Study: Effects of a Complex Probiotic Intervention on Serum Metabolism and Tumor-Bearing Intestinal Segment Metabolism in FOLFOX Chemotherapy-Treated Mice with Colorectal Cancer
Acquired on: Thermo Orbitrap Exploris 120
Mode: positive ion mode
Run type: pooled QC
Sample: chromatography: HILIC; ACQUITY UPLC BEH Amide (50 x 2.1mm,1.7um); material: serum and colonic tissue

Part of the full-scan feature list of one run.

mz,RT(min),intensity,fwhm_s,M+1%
416.556,1.35,1.2e5,9,-
601.070,1.35,1.1e5,5,-
101.071,1.35,1.0e5,8,-
999.744,1.36,1.5e5,23,-
307.107,1.36,1.3e5,3,-
926.077,1.36,1.3e5,14,-
548.065,1.36,1.2e5,5,-
756.551,1.36,1.2e5,7,-
998.413,1.37,2.1e5,17,-
820.072,1.37,1.5e5,13,-
100.039,1.38,3.7e5,42,-
1141.083,1.38,1.1e5,8,-
179.064,1.38,9.9e4,4,-
454.389,1.39,4.9e5,13,33
980.744,1.39,1.6e5,23,-
205.086,1.39,1.3e5,9,-
244.191,1.39,1.3e5,3,-
1029.091,1.39,1.2e5,7,-
473.554,1.39,1.2e5,9,-
81.619,1.39,9.0e4,13,-
158.117,1.41,6.9e5,3,-
809.589,1.41,1.9e5,9,-
452.373,1.42,3.5e5,13,34
231.087,1.42,1.7e5,24,-
820.405,1.42,1.3e5,11,-
448.342,1.43,2.6e6,11,30
307.108,1.43,1.3e5,17,-
1088.749,1.43,1.3e5,12,-
996.415,1.43,1.1e5,5,-
310.550,1.43,1.1e5,4,-
981.409,1.44,1.8e5,23,-
204.086,1.44,1.2e5,15,-
183.051,1.44,1.1e5,3,-
226.082,1.45,1.6e6,6,10
440.373,1.45,1.3e5,10,-
929.074,1.45,1.3e5,13,-
1030.086,1.45,1.1e5,15,-
982.743,1.45,1.0e5,3,-
879.066,1.46,1.9e5,24,-
1113.089,1.46,1.4e5,9,-
186.944,1.46,1.1e5,15,-
748.584,1.46,1.0e5,4,-
450.358,1.47,2.2e5,15,-
364.220,1.47,1.7e5,22,-
428.374,1.48,3.2e6,11,28
775.574,1.48,1.9e6,12,50
446.326,1.48,3.3e5,9,-
877.565,1.48,1.1e5,7,-
89.738,1.49,1.2e6,6,-
90.186,1.49,5.6e5,4,-
290.129,1.49,2.0e5,3,-
90.410,1.50,1.2e6,4,-
170.970,1.50,1.7e5,17,-
273.102,1.50,1.6e5,3,-
84.081,1.52,3.7e5,53,-
198.062,1.52,2.9e5,5,-
827.603,1.52,2.4e5,15,-
181.033,1.52,1.8e5,6,-
802.593,1.52,1.2e5,5,-
710.988,1.52,1.1e5,5,-
159.051,1.53,2.7e6,5,5
90.521,1.53,8.8e5,5,-
807.562,1.53,4.3e5,12,29
176.078,1.53,3.2e5,6,-
203.015,1.53,2.9e5,5,-
807.536,1.53,2.1e5,10,-
447.330,1.53,1.2e5,5,-
833.652,1.54,2.0e6,15,-
831.637,1.54,9.7e5,13,63
116.045,1.54,9.7e5,5,-
414.358,1.54,4.4e5,9,28
89.625,1.54,3.4e5,13,-
821.652,1.54,2.4e5,13,54
89.290,1.54,2.1e5,11,-
838.683,1.54,1.4e5,9,-
277.216,1.54,1.3e5,10,-
910.075,1.54,1.3e5,13,-
841.714,1.54,1.2e5,11,-
218.989,1.54,1.1e5,3,-
1085.420,1.54,9.6e4,5,-
166.072,1.55,2.0e6,6,9
89.514,1.55,7.7e5,12,-
116.107,1.55,5.4e5,3,-
791.603,1.55,2.4e5,13,57
826.686,1.55,1.6e5,10,-
594.376,1.55,1.4e5,13,-
828.607,1.55,1.2e5,10,-
144.102,1.55,1.0e5,5,-
78.399,1.56,9.8e5,3,-
89.849,1.56,8.7e5,11,-
839.699,1.56,2.4e5,13,51
801.586,1.56,1.9e5,8,-
845.593,1.56,1.7e5,9,-
1070.415,1.56,1.5e5,6,-
1114.087,1.56,1.1e5,5,-
835.666,1.57,1.9e6,12,54
89.738,1.57,1.7e6,7,-
834.655,1.57,1.1e6,14,-
829.619,1.57,6.7e5,11,55
422.326,1.57,6.4e5,9,30
